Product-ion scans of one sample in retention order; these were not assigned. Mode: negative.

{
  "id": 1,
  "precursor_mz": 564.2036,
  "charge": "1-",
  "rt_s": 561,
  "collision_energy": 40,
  "mzs": [78.958, 99.925, 110.975, 115.920, 152.995, 178.884, 179.891, 196.895, 267.233, 564.206],
  "intensities": [846, 93, 111, 96, 1000, 108, 136, 161, 847, 486]
}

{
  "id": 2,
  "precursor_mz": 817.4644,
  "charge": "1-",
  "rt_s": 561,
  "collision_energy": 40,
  "mzs": [78.958, 110.984, 125.003, 167.011, 227.201, 253.217, 395.220, 401.908, 421.236, 427.424],
  "intensities": [137, 78, 62, 117, 1000, 938, 600, 58, 655, 64]
}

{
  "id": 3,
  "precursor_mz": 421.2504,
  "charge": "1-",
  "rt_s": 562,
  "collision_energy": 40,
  "mzs": [78.958, 110.984, 167.010, 185.021, 253.217, 254.220],
  "intensities": [96, 79, 105, 26, 1000, 60]
}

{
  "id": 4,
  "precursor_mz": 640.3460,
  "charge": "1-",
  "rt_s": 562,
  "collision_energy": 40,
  "mzs": [78.958, 140.011, 152.995, 196.037, 219.965, 219.991, 268.061, 281.248, 478.294, 640.347],
  "intensities": [200, 49, 177, 111, 31, 69, 33, 1000, 358, 373]
}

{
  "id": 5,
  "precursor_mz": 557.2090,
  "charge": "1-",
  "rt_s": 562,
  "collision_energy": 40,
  "mzs": [78.958, 110.984, 112.984, 167.010, 185.022, 218.804, 253.217, 267.234, 421.236, 489.221],
  "intensities": [154, 97, 51, 149, 36, 77, 1000, 34, 557, 275]
}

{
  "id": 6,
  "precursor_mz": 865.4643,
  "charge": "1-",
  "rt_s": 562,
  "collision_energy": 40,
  "mzs": [78.958, 110.984, 167.011, 185.021, 253.217, 254.221, 421.236, 422.241, 865.464],
  "intensities": [128, 87, 86, 23, 1000, 27, 622, 24, 56]
}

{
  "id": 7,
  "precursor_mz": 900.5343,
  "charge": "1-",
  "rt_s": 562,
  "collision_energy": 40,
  "mzs": [78.958, 167.011, 253.217, 267.233, 281.248, 281.284, 282.253, 421.236, 478.293, 479.301],
  "intensities": [93, 35, 343, 70, 1000, 39, 42, 255, 631, 33]
}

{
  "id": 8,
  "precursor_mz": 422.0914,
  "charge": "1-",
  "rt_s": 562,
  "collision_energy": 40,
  "mzs": [78.958, 110.984, 167.010, 185.021, 253.217, 254.221],
  "intensities": [123, 112, 135, 29, 1000, 568]
}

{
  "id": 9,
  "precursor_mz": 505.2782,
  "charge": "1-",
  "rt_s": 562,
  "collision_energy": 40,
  "mzs": [61.987, 78.958, 110.984, 152.995, 167.010, 218.116, 253.217, 267.233, 421.238, 505.279],
  "intensities": [197, 751, 206, 468, 241, 237, 1000, 706, 184, 176]
}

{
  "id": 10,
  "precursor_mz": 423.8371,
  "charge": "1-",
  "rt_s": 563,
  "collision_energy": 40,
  "mzs": [78.958, 110.984, 167.010, 168.014, 169.015, 227.201, 253.217, 254.220, 255.223, 256.226],
  "intensities": [165, 106, 100, 38, 56, 92, 580, 529, 1000, 57]
}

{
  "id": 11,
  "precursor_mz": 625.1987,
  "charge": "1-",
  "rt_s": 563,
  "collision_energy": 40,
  "mzs": [78.958, 110.984, 112.984, 167.010, 253.187, 253.217, 254.220, 267.233, 421.236, 489.223],
  "intensities": [145, 118, 214, 164, 40, 1000, 49, 47, 596, 329]
}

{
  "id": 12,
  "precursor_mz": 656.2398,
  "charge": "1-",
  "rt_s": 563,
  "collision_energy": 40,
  "mzs": [78.958, 112.984, 152.995, 196.037, 248.961, 255.232, 267.233, 316.945, 452.279, 520.266],
  "intensities": [154, 312, 57, 130, 79, 1000, 64, 63, 496, 246]
}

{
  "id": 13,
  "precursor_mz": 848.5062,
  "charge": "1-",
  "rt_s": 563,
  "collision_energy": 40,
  "mzs": [78.958, 218.751, 218.770, 218.790, 227.201, 255.233, 395.220, 452.278, 639.752, 788.761],
  "intensities": [184, 283, 347, 225, 432, 805, 231, 1000, 124, 125]
}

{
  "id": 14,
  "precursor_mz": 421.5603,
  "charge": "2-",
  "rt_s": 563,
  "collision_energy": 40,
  "mzs": [78.958, 110.984, 167.010, 185.021, 253.217, 254.220],
  "intensities": [67, 67, 101, 21, 1000, 66]
}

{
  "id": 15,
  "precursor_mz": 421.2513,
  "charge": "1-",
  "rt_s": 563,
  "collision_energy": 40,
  "mzs": [78.958, 110.984, 167.010, 185.021, 253.217, 254.220],
  "intensities": [98, 72, 101, 22, 1000, 32]
}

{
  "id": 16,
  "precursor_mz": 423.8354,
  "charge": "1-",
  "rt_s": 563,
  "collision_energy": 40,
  "mzs": [78.958, 110.984, 167.011, 168.014, 169.015, 227.201, 253.217, 254.220, 255.223, 256.227],
  "intensities": [191, 117, 91, 48, 64, 96, 595, 538, 1000, 65]
}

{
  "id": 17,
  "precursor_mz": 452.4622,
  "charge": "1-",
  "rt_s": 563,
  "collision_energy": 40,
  "mzs": [78.958, 140.011, 196.037, 255.233, 256.236],
  "intensities": [150, 40, 80, 1000, 42]
}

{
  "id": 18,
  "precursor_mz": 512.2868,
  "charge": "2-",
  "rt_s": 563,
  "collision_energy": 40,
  "mzs": [78.958, 152.994, 253.217, 255.233, 267.232, 268.237, 303.456, 512.293, 603.344, 757.352],
  "intensities": [232, 427, 201, 176, 1000, 73, 53, 397, 41, 100]
}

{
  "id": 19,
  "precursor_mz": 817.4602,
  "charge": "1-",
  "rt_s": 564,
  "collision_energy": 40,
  "mzs": [78.958, 110.984, 167.011, 218.782, 218.808, 227.201, 253.217, 386.053, 395.221, 421.235],
  "intensities": [195, 80, 181, 343, 174, 877, 1000, 70, 592, 722]
}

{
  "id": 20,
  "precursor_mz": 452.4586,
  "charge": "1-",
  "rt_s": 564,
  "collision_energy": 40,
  "mzs": [78.958, 140.011, 196.037, 214.048, 255.233, 256.236],
  "intensities": [147, 43, 81, 21, 1000, 57]
}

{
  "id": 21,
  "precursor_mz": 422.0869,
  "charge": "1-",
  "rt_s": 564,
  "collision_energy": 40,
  "mzs": [78.958, 110.984, 167.010, 185.021, 253.217, 254.220],
  "intensities": [213, 152, 160, 39, 1000, 806]
}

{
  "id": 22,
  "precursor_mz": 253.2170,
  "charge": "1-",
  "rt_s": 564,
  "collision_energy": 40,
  "mzs": [63.303, 253.217],
  "intensities": [13, 1000]
}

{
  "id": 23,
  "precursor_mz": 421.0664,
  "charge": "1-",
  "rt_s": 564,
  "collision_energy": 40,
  "mzs": [78.958, 110.984, 167.010, 185.021, 253.217, 254.221],
  "intensities": [110, 82, 104, 24, 1000, 31]
}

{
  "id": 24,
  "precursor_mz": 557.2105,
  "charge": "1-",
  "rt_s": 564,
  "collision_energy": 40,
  "mzs": [78.958, 110.984, 112.985, 152.995, 167.010, 253.217, 254.221, 357.169, 421.236, 489.221],
  "intensities": [162, 108, 49, 28, 175, 1000, 23, 35, 592, 305]
}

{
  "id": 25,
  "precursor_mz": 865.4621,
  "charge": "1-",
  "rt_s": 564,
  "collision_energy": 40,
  "mzs": [78.958, 110.984, 167.010, 185.021, 217.749, 253.217, 254.221, 421.236, 422.241, 865.468],
  "intensities": [131, 86, 90, 28, 62, 1000, 39, 698, 30, 61]
}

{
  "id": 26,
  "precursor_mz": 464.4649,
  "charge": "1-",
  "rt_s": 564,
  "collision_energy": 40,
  "mzs": [78.958, 140.010, 196.037, 267.233, 268.236],
  "intensities": [128, 42, 85, 1000, 59]
}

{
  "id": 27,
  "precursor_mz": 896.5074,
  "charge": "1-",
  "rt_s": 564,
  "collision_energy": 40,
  "mzs": [78.958, 110.984, 167.011, 196.037, 217.893, 253.217, 255.232, 421.235, 452.278, 896.513],
  "intensities": [290, 62, 64, 61, 263, 667, 1000, 399, 682, 89]
}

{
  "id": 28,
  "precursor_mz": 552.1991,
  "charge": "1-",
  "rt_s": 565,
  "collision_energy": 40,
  "mzs": [78.958, 152.995, 179.891, 196.894, 217.855, 217.893, 218.756, 218.777, 255.233, 552.205],
  "intensities": [1000, 543, 161, 221, 276, 405, 203, 236, 248, 545]
}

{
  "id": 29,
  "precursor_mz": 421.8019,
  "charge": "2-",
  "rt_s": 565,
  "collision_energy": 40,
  "mzs": [78.958, 110.984, 167.010, 185.021, 253.217, 254.220],
  "intensities": [81, 74, 95, 23, 1000, 98]
}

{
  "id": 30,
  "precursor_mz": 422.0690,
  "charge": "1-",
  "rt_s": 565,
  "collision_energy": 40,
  "mzs": [78.958, 110.984, 167.010, 185.021, 253.217, 254.221],
  "intensities": [127, 85, 135, 36, 1000, 563]
}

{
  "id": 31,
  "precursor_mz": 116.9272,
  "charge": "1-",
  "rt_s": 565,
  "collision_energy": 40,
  "mzs": [99.925, 100.925, 116.928],
  "intensities": [188, 40, 1000]
}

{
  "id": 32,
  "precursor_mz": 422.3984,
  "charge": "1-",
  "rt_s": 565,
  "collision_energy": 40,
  "mzs": [78.958, 110.984, 167.010, 168.014, 185.021, 218.757, 253.217, 254.221, 255.223],
  "intensities": [121, 88, 96, 29, 24, 21, 269, 1000, 27]
}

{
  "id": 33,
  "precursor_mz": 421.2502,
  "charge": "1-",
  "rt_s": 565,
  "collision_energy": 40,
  "mzs": [78.958, 110.984, 167.010, 185.021, 253.217, 254.220],
  "intensities": [103, 74, 93, 23, 1000, 35]
}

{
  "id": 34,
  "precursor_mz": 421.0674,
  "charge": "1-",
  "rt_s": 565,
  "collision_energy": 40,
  "mzs": [78.958, 110.984, 167.010, 185.021, 217.833, 253.217, 254.220],
  "intensities": [87, 68, 89, 28, 31, 1000, 21]
}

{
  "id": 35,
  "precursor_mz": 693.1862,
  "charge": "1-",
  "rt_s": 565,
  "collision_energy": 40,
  "mzs": [78.958, 110.984, 112.984, 167.011, 218.748, 218.767, 218.787, 253.217, 421.236, 489.221],
  "intensities": [143, 86, 460, 238, 94, 144, 82, 1000, 410, 493]
}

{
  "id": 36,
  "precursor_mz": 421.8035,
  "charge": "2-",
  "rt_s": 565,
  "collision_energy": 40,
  "mzs": [78.958, 110.984, 167.010, 185.021, 218.754, 253.217, 254.220],
  "intensities": [83, 79, 92, 29, 24, 1000, 144]
}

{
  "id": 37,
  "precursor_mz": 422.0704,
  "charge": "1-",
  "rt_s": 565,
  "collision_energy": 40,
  "mzs": [78.958, 110.984, 167.011, 168.014, 185.021, 253.217, 254.221],
  "intensities": [235, 159, 165, 23, 43, 1000, 967]
}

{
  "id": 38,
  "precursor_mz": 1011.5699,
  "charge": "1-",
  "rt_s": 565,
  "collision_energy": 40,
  "mzs": [78.958, 96.968, 122.000, 150.979, 152.995, 253.217, 267.233, 546.281, 560.296, 1011.569],
  "intensities": [784, 75, 33, 30, 1000, 292, 206, 150, 118, 281]
}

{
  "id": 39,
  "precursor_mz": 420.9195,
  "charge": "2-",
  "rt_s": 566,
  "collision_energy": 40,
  "mzs": [78.958, 110.984, 167.010, 185.021, 253.217],
  "intensities": [83, 67, 108, 21, 1000]
}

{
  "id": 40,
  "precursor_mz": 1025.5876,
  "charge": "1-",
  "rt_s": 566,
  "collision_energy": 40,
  "mzs": [78.958, 96.968, 150.979, 152.995, 224.781, 253.217, 267.232, 560.299, 993.560, 1025.592],
  "intensities": [841, 68, 27, 1000, 38, 66, 532, 248, 144, 215]
}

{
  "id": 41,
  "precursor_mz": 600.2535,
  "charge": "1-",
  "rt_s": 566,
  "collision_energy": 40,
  "mzs": [55.970, 59.031, 78.958, 196.037, 218.746, 218.766, 218.787, 267.233, 464.277, 532.265],
  "intensities": [51, 41, 252, 137, 57, 136, 100, 1000, 547, 178]
}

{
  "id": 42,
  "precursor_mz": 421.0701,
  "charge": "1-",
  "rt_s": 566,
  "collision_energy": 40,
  "mzs": [78.958, 110.984, 167.011, 185.021, 253.217],
  "intensities": [109, 90, 102, 23, 1000]
}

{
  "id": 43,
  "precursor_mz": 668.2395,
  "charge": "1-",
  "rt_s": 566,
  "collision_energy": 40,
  "mzs": [78.958, 112.984, 115.919, 116.919, 130.943, 152.995, 196.037, 267.233, 464.276, 532.269],
  "intensities": [198, 130, 261, 103, 136, 88, 111, 1000, 428, 206]
}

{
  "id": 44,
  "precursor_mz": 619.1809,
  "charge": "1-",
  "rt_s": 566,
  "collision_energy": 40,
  "mzs": [78.958, 152.995, 164.925, 167.010, 218.139, 296.969, 373.147, 421.237, 505.188, 573.175],
  "intensities": [793, 1000, 126, 253, 924, 105, 154, 323, 268, 137]
}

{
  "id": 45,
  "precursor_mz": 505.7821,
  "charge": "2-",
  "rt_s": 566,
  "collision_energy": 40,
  "mzs": [78.958, 110.984, 152.995, 167.010, 218.032, 253.217, 267.233, 373.145, 421.234, 505.781],
  "intensities": [479, 128, 472, 263, 161, 1000, 808, 181, 130, 136]
}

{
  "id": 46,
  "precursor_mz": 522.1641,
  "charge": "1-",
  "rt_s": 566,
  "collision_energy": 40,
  "mzs": [78.958, 112.984, 152.995, 218.033, 224.776, 255.233, 267.232, 421.236, 464.278, 522.160],
  "intensities": [693, 112, 1000, 148, 57, 57, 264, 269, 61, 233]
}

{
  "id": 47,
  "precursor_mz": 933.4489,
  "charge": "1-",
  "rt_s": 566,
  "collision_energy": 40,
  "mzs": [78.958, 110.984, 130.144, 167.010, 187.962, 253.217, 254.221, 421.235, 489.224, 865.464],
  "intensities": [138, 78, 27, 112, 30, 1000, 31, 535, 98, 64]
}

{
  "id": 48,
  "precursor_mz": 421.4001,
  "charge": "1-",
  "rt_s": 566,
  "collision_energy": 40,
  "mzs": [78.958, 110.984, 167.010, 185.021, 253.217, 254.221],
  "intensities": [107, 76, 92, 25, 1000, 27]
}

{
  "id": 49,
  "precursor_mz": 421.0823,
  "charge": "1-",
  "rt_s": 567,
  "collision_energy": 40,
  "mzs": [78.958, 110.984, 167.010, 185.021, 218.222, 253.217, 254.221],
  "intensities": [110, 84, 102, 25, 27, 1000, 21]
}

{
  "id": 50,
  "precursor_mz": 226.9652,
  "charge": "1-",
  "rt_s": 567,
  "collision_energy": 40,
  "mzs": [70.998, 86.992, 102.987, 114.987, 130.982, 142.991, 152.995, 158.977, 162.998, 207.006],
  "intensities": [64, 91, 154, 154, 864, 100, 62, 1000, 68, 71]
}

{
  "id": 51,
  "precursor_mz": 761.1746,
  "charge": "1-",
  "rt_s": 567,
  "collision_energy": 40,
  "mzs": [60.977, 78.958, 82.067, 112.984, 167.010, 253.217, 300.362, 421.235, 489.224, 686.473],
  "intensities": [105, 119, 104, 592, 122, 1000, 111, 190, 407, 110]
}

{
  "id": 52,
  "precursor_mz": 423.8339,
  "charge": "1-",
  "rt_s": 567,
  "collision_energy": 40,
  "mzs": [78.958, 110.984, 167.010, 169.015, 218.043, 227.201, 253.217, 254.220, 255.223, 256.226],
  "intensities": [172, 95, 88, 53, 60, 182, 623, 495, 1000, 65]
}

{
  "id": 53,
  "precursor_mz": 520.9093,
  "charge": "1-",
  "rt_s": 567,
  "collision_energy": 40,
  "mzs": [78.958, 112.984, 180.972, 193.907, 218.040, 248.960, 253.217, 255.233, 316.947, 452.278],
  "intensities": [491, 1000, 135, 157, 151, 387, 244, 959, 145, 583]
}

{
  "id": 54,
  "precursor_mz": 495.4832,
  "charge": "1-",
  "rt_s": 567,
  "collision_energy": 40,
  "mzs": [78.958, 152.995, 227.032, 267.233, 268.236],
  "intensities": [50, 116, 26, 1000, 54]
}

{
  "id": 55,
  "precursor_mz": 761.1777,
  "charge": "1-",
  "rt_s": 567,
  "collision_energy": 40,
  "mzs": [78.958, 112.984, 167.010, 191.021, 224.784, 253.217, 404.796, 421.238, 489.225],
  "intensities": [207, 519, 208, 109, 164, 1000, 123, 374, 417]
}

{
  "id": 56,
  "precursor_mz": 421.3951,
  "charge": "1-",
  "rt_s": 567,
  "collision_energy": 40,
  "mzs": [78.958, 110.984, 167.010, 185.021, 253.217, 254.221],
  "intensities": [108, 82, 97, 28, 1000, 37]
}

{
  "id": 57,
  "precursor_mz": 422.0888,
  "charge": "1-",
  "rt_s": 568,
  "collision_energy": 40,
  "mzs": [78.958, 110.984, 167.010, 185.021, 253.217, 254.220],
  "intensities": [176, 99, 139, 38, 1000, 599]
}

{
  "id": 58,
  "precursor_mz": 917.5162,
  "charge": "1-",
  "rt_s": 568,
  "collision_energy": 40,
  "mzs": [78.958, 152.995, 224.783, 247.813, 255.233, 267.232, 268.235, 279.295, 495.272, 742.251],
  "intensities": [104, 115, 88, 55, 57, 1000, 53, 52, 842, 62]
}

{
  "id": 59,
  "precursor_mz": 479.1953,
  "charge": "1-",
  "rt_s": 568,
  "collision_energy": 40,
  "mzs": [78.958, 140.011, 196.037, 218.144, 253.217, 268.236, 281.248, 282.252, 421.235],
  "intensities": [85, 24, 24, 30, 61, 39, 378, 1000, 25]
}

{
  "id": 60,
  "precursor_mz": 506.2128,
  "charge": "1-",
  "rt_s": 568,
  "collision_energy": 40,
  "mzs": [61.987, 78.958, 152.994, 218.226, 218.251, 253.217, 267.233, 268.236, 421.234, 506.210],
  "intensities": [653, 576, 497, 245, 375, 1000, 881, 220, 359, 315]
}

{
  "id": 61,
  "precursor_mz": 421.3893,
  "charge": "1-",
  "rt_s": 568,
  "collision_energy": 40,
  "mzs": [78.958, 110.984, 167.010, 185.021, 253.217, 254.220],
  "intensities": [113, 84, 96, 29, 1000, 55]
}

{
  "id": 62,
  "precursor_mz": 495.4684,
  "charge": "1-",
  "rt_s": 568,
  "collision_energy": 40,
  "mzs": [78.958, 152.995, 227.032, 267.233, 268.236],
  "intensities": [51, 113, 24, 1000, 56]
}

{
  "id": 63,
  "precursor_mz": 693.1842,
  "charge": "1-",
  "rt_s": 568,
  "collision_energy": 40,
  "mzs": [78.958, 110.984, 112.984, 149.115, 167.011, 253.217, 253.245, 421.234, 489.223, 557.205],
  "intensities": [125, 94, 388, 47, 141, 1000, 76, 283, 457, 76]
}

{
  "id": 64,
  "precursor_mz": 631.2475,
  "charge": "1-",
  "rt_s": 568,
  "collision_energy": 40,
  "mzs": [68.994, 78.958, 112.985, 152.995, 205.918, 267.233, 268.237, 495.273, 563.249],
  "intensities": [50, 149, 66, 208, 47, 1000, 58, 532, 59]
}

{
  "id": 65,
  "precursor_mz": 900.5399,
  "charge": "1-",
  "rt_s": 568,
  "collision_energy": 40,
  "mzs": [78.958, 199.777, 253.217, 254.222, 281.248, 421.236, 478.293, 479.304, 558.876, 779.354],
  "intensities": [132, 58, 421, 55, 1000, 303, 853, 87, 59, 56]
}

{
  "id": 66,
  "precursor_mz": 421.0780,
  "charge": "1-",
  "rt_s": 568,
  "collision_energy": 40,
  "mzs": [78.958, 110.984, 167.010, 185.021, 253.217, 254.220],
  "intensities": [122, 97, 150, 31, 1000, 710]
}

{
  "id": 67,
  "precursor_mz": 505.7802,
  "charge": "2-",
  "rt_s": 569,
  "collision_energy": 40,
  "mzs": [78.958, 110.984, 152.995, 167.010, 219.858, 253.217, 267.233, 421.236, 505.779, 757.347],
  "intensities": [496, 97, 532, 210, 138, 1000, 792, 106, 173, 106]
}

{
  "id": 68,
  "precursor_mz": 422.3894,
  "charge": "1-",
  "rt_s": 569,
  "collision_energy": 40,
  "mzs": [78.958, 110.984, 167.010, 168.014, 185.021, 253.217, 254.221, 255.223],
  "intensities": [115, 84, 91, 23, 22, 270, 1000, 33]
}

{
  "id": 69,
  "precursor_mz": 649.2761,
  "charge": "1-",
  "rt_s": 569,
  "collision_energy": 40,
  "mzs": [78.953, 78.958, 115.919, 130.943, 152.995, 171.006, 218.181, 218.202, 218.223, 649.278],
  "intensities": [157, 1000, 205, 186, 758, 450, 209, 343, 302, 396]
}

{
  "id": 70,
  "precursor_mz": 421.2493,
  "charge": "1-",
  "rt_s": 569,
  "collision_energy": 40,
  "mzs": [78.958, 110.984, 167.010, 185.021, 253.217, 254.220],
  "intensities": [102, 68, 99, 25, 1000, 31]
}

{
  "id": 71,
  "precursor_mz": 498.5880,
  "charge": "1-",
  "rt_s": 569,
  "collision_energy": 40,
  "mzs": [78.958, 152.995, 153.998, 154.999, 218.228, 253.216, 267.233, 268.236, 269.239, 270.242],
  "intensities": [161, 241, 52, 86, 244, 171, 381, 1000, 559, 609]
}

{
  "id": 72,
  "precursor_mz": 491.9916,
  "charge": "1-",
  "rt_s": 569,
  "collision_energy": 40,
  "mzs": [78.958, 152.995, 227.201, 253.217, 254.221, 255.224, 267.233, 281.248, 423.242, 424.246],
  "intensities": [498, 329, 513, 633, 430, 459, 1000, 585, 407, 541]
}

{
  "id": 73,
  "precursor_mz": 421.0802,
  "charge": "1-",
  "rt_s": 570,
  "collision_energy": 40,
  "mzs": [78.958, 110.984, 167.010, 185.021, 253.217],
  "intensities": [97, 78, 94, 25, 1000]
}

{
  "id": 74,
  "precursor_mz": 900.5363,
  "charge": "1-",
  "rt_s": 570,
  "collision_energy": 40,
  "mzs": [78.958, 152.995, 217.777, 253.217, 267.232, 281.248, 281.283, 421.234, 478.293, 479.297],
  "intensities": [275, 49, 551, 436, 54, 1000, 53, 371, 794, 65]
}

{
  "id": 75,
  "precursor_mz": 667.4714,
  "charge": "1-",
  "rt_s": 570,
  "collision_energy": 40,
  "mzs": [69.098, 100.932, 112.984, 115.919, 130.943, 267.232, 355.993, 421.732, 464.279],
  "intensities": [72, 315, 94, 1000, 523, 364, 90, 91, 129]
}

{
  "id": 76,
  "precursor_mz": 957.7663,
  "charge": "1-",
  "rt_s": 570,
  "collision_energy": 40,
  "mzs": [78.958, 152.995, 167.011, 224.758, 224.783, 253.217, 281.248, 420.256, 421.234, 478.298],
  "intensities": [287, 109, 104, 97, 112, 1000, 459, 94, 964, 293]
}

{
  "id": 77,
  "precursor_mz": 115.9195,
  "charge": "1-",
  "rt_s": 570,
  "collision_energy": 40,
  "mzs": [99.925, 100.925, 115.920],
  "intensities": [290, 10, 1000]
}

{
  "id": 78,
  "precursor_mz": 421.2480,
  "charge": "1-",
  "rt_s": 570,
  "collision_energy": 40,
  "mzs": [78.958, 110.984, 167.010, 185.021, 253.217, 254.220],
  "intensities": [103, 68, 96, 30, 1000, 36]
}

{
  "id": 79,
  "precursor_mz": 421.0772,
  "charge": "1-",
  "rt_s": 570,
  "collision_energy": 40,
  "mzs": [78.958, 110.984, 167.010, 185.021, 253.217, 254.221],
  "intensities": [85, 74, 90, 22, 1000, 25]
}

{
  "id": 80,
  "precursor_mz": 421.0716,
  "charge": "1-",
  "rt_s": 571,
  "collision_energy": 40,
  "mzs": [78.958, 110.984, 152.995, 167.010, 185.021, 253.217, 254.221],
  "intensities": [107, 75, 24, 95, 26, 1000, 30]
}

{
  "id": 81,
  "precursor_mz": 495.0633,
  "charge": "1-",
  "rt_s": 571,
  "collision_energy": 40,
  "mzs": [78.958, 152.995, 227.032, 267.233],
  "intensities": [41, 113, 27, 1000]
}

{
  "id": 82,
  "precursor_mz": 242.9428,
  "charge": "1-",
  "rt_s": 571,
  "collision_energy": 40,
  "mzs": [118.965, 130.965, 146.960, 160.976, 174.955, 194.986, 218.088, 218.115],
  "intensities": [181, 24, 680, 39, 1000, 20, 80, 105]
}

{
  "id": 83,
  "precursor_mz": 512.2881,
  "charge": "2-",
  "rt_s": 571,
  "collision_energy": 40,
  "mzs": [78.958, 152.995, 218.124, 218.150, 253.217, 267.233, 268.237, 512.291, 603.344, 757.348],
  "intensities": [173, 438, 36, 251, 134, 1000, 76, 255, 59, 117]
}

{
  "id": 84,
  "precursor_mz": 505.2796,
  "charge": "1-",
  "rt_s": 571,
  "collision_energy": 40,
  "mzs": [78.958, 152.995, 164.925, 167.010, 218.185, 253.217, 267.233, 373.145, 421.235, 505.286],
  "intensities": [565, 572, 83, 127, 593, 1000, 786, 84, 94, 217]
}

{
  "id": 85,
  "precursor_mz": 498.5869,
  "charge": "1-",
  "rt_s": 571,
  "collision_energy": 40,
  "mzs": [78.958, 152.995, 153.998, 154.999, 218.156, 253.216, 267.233, 268.236, 269.239, 270.242],
  "intensities": [130, 176, 55, 92, 48, 102, 364, 1000, 467, 535]
}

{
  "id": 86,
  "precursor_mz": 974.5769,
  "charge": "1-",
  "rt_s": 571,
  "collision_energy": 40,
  "mzs": [78.958, 152.995, 218.204, 218.226, 267.233, 268.236, 495.273, 496.278, 583.897, 869.017],
  "intensities": [79, 103, 53, 306, 1000, 58, 806, 41, 37, 29]
}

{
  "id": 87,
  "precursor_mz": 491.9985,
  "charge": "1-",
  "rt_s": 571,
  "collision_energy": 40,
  "mzs": [78.958, 152.995, 218.743, 227.201, 253.217, 254.220, 267.233, 281.250, 423.239, 424.247],
  "intensities": [355, 336, 485, 432, 354, 164, 1000, 352, 177, 242]
}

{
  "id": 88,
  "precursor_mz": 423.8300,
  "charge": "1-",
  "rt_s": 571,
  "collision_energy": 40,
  "mzs": [78.958, 110.984, 152.995, 167.010, 169.015, 227.201, 253.217, 254.220, 255.223, 256.226],
  "intensities": [248, 114, 48, 83, 49, 401, 563, 489, 1000, 55]
}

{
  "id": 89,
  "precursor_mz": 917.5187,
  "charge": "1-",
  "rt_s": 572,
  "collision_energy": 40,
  "mzs": [78.958, 152.995, 176.848, 218.783, 218.810, 265.717, 267.233, 495.273, 522.350, 543.258],
  "intensities": [76, 152, 46, 239, 120, 56, 1000, 804, 53, 52]
}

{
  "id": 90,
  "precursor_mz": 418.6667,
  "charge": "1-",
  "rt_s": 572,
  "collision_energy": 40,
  "mzs": [55.953, 110.985, 112.957, 149.072, 183.104, 215.098, 218.185, 237.285, 304.837, 322.811],
  "intensities": [96, 98, 101, 90, 108, 92, 1000, 97, 88, 89]
}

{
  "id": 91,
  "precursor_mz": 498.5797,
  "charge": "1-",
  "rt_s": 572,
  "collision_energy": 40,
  "mzs": [78.958, 152.995, 153.998, 154.999, 218.226, 253.216, 267.233, 268.236, 269.239, 270.242],
  "intensities": [131, 159, 46, 89, 118, 107, 331, 1000, 480, 563]
}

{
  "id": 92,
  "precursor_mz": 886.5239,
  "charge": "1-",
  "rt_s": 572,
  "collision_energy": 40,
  "mzs": [78.958, 112.984, 152.995, 196.037, 253.217, 267.232, 281.247, 421.238, 464.278, 478.292],
  "intensities": [274, 148, 225, 130, 382, 1000, 209, 328, 716, 124]
}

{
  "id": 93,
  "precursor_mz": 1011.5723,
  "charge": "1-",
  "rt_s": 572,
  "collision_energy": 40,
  "mzs": [78.958, 96.968, 152.995, 218.197, 218.218, 253.217, 267.234, 546.284, 560.294, 1011.565],
  "intensities": [737, 70, 1000, 96, 102, 298, 222, 162, 148, 296]
}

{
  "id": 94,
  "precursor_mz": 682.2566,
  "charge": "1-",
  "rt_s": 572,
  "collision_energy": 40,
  "mzs": [78.958, 112.985, 140.010, 196.037, 281.248, 282.250, 320.376, 367.926, 478.293, 546.284],
  "intensities": [188, 144, 52, 139, 1000, 52, 49, 46, 649, 170]
}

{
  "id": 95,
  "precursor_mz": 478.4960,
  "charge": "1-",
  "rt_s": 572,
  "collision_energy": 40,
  "mzs": [78.958, 140.011, 196.037, 214.048, 281.249, 282.252],
  "intensities": [135, 43, 91, 20, 1000, 54]
}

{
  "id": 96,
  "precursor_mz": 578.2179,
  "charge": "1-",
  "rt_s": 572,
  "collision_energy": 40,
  "mzs": [78.958, 115.920, 152.995, 178.884, 179.892, 196.894, 267.232, 281.248, 464.277, 578.220],
  "intensities": [857, 95, 1000, 93, 147, 199, 646, 140, 329, 401]
}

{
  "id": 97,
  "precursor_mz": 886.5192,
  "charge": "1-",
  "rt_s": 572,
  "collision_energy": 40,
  "mzs": [78.958, 112.984, 152.995, 160.822, 224.778, 253.217, 267.233, 281.248, 421.233, 464.279],
  "intensities": [441, 283, 290, 119, 130, 397, 1000, 246, 415, 868]
}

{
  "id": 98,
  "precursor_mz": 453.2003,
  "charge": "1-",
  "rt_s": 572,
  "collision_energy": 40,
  "mzs": [78.958, 112.984, 180.972, 196.037, 223.151, 248.960, 255.233, 256.236, 437.170, 453.203],
  "intensities": [186, 1000, 185, 71, 93, 315, 291, 835, 47, 553]
}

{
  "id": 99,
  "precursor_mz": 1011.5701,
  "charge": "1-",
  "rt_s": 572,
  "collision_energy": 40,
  "mzs": [78.958, 96.968, 152.995, 218.755, 218.775, 253.217, 267.233, 546.284, 560.298, 1011.569],
  "intensities": [786, 91, 1000, 69, 89, 296, 295, 176, 153, 313]
}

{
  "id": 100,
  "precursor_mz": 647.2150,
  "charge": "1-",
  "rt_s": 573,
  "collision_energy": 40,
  "mzs": [78.958, 194.915, 208.931, 218.175, 218.197, 218.218, 233.962, 307.999, 326.010, 351.988],
  "intensities": [1000, 155, 163, 134, 372, 276, 240, 979, 138, 673]
}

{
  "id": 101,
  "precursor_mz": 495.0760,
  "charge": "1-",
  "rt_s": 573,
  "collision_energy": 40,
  "mzs": [78.958, 152.995, 227.032, 267.233, 268.236],
  "intensities": [94, 192, 39, 1000, 776]
}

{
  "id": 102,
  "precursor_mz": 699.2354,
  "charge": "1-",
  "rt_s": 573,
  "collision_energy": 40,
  "mzs": [78.958, 112.984, 152.995, 267.232, 382.289, 402.250, 495.272, 496.283, 563.259, 695.596],
  "intensities": [169, 86, 134, 1000, 63, 67, 820, 76, 120, 116]
}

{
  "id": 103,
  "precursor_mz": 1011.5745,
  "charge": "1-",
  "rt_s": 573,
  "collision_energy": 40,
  "mzs": [78.958, 96.968, 152.995, 253.217, 267.232, 546.284, 560.298, 695.437, 975.133, 1011.572],
  "intensities": [767, 71, 1000, 245, 272, 135, 140, 35, 33, 276]
}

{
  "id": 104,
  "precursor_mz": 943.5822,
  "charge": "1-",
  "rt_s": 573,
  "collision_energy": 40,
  "mzs": [78.958, 95.032, 196.038, 224.757, 224.780, 267.232, 281.249, 464.277, 478.292, 901.049],
  "intensities": [325, 64, 96, 70, 108, 1000, 768, 697, 713, 79]
}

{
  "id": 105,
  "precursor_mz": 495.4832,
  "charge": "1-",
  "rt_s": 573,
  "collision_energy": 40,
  "mzs": [78.958, 152.995, 227.031, 267.233, 268.236],
  "intensities": [56, 120, 21, 1000, 49]
}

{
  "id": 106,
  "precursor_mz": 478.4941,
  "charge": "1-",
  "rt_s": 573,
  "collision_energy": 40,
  "mzs": [78.958, 140.010, 196.037, 214.048, 281.249, 282.252],
  "intensities": [143, 45, 99, 21, 1000, 47]
}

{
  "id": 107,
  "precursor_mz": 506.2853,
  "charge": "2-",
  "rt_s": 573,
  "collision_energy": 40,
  "mzs": [78.958, 152.995, 217.593, 253.216, 254.220, 255.232, 267.233, 268.236, 281.249, 506.288],
  "intensities": [360, 667, 714, 969, 219, 216, 1000, 232, 750, 710]
}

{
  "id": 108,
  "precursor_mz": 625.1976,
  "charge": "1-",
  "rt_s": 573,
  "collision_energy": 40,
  "mzs": [78.958, 110.984, 112.984, 152.994, 167.011, 253.189, 253.217, 328.995, 421.236, 489.223],
  "intensities": [259, 105, 154, 64, 155, 53, 1000, 91, 547, 312]
}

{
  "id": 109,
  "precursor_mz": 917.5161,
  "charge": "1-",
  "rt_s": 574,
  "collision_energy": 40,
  "mzs": [91.993, 152.995, 217.762, 267.233, 268.235, 385.813, 495.272, 818.567],
  "intensities": [56, 198, 514, 999, 68, 66, 1000, 78]
}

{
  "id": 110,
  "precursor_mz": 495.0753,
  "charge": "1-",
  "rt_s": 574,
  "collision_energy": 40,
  "mzs": [78.958, 152.995, 227.032, 267.233],
  "intensities": [38, 112, 23, 1000]
}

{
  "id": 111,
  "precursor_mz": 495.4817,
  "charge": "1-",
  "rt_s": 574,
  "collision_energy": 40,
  "mzs": [55.030, 78.958, 152.995, 227.032, 267.233, 268.236],
  "intensities": [20, 52, 127, 31, 1000, 48]
}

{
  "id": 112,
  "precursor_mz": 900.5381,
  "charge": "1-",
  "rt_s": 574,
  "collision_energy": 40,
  "mzs": [78.958, 140.011, 152.995, 196.037, 217.899, 253.217, 281.248, 281.284, 421.236, 478.293],
  "intensities": [534, 40, 737, 94, 294, 322, 1000, 37, 671, 854]
}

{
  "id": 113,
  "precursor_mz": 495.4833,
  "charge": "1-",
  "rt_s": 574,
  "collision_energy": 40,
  "mzs": [78.958, 152.995, 153.998, 227.032, 267.233, 268.236, 269.239],
  "intensities": [69, 136, 24, 26, 391, 1000, 23]
}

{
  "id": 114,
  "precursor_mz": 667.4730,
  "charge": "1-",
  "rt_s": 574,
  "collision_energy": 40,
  "mzs": [100.933, 115.919, 130.943, 224.769, 224.791, 267.234, 359.209, 383.186, 464.279, 483.437],
  "intensities": [196, 1000, 451, 54, 66, 141, 50, 48, 121, 48]
}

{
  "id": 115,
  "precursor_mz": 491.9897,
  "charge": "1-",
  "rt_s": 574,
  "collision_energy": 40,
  "mzs": [78.958, 152.994, 218.214, 227.201, 253.217, 254.220, 267.232, 281.248, 295.263, 424.248],
  "intensities": [385, 324, 503, 385, 241, 109, 1000, 691, 105, 193]
}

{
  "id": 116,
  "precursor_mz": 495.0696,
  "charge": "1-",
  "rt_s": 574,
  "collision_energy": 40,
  "mzs": [78.958, 152.995, 227.032, 267.233],
  "intensities": [58, 120, 25, 1000]
}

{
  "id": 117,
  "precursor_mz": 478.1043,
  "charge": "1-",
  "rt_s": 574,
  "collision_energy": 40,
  "mzs": [78.958, 140.011, 196.037, 281.248],
  "intensities": [165, 52, 85, 1000]
}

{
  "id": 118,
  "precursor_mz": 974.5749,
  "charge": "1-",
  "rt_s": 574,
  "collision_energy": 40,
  "mzs": [78.958, 152.994, 218.050, 218.077, 267.233, 268.235, 330.099, 495.272, 496.277, 538.924],
  "intensities": [90, 105, 157, 157, 1000, 42, 31, 753, 50, 36]
}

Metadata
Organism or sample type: Edwardsiella tarda
Mass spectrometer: Agilent 6470A
Treatment: control (no arginine)
Strain: ATCC 15947
Material: Bacterial cells
Time: 5 h
Medium: M9 minimal medium
Sample: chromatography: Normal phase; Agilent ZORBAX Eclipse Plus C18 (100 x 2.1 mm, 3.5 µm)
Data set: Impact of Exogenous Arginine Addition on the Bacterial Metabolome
